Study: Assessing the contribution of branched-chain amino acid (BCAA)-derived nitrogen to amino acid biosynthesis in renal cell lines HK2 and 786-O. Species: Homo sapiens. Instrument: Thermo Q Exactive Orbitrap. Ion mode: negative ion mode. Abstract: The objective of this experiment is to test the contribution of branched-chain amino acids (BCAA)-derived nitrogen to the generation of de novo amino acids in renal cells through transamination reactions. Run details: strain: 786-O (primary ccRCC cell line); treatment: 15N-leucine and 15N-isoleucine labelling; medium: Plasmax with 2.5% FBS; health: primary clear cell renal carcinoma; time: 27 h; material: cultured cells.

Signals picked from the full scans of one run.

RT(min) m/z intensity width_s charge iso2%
6.77 306.012 6.1e4 23 - -
6.79 276.931 7.3e5 38 - -
6.79 257.924 2.6e5 36 - -
6.79 117.019 1.9e5 32 - -
6.79 199.953 1.9e5 38 - -
6.79 96.976 1.2e5 5 - -
6.79 251.147 4.6e4 9 - -
6.81 91.022 6.8e5 4 - -
6.81 146.082 5.6e5 8 - -
6.81 253.941 2.2e5 39 - -
6.81 112.017 1.9e5 10 - -
6.81 200.950 1.2e5 36 - -
6.81 278.928 9.1e4 31 - -
6.81 318.009 5.6e4 18 - -
6.83 275.934 1.9e5 36 - -
6.83 212.882 5.2e4 22 - -
6.85 76.970 9.5e4 9 - -
6.85 100.971 6.1e4 33 - -
6.87 87.045 6.2e5 8 - -
6.87 259.920 1.8e5 37 - -
6.87 277.930 1.4e5 38 - -
6.87 96.977 1.0e5 8 - -
6.87 216.964 9.5e4 34 - -
6.87 128.900 8.0e4 53 - -
6.87 247.039 7.3e4 23 - -
6.89 283.029 3.9e5 31 - -
6.89 348.887 7.4e4 34 - -
6.92 282.032 1.0e5 31 - -
6.92 131.071 5.2e4 19 - -
6.92 127.014 4.6e4 27 - -
6.94 197.957 4.2e5 39 - -
6.94 132.886 1.8e5 10 - -
6.98 126.903 1.4e5 39 - -
6.98 96.976 8.9e4 6 - -
6.98 197.972 6.5e4 22 - -
6.98 152.886 6.5e4 26 - -
6.98 248.978 4.7e4 20 - -
7.00 142.972 1.6e5 20 - -
7.00 118.899 8.5e4 43 - -
7.00 89.969 6.8e4 14 - -
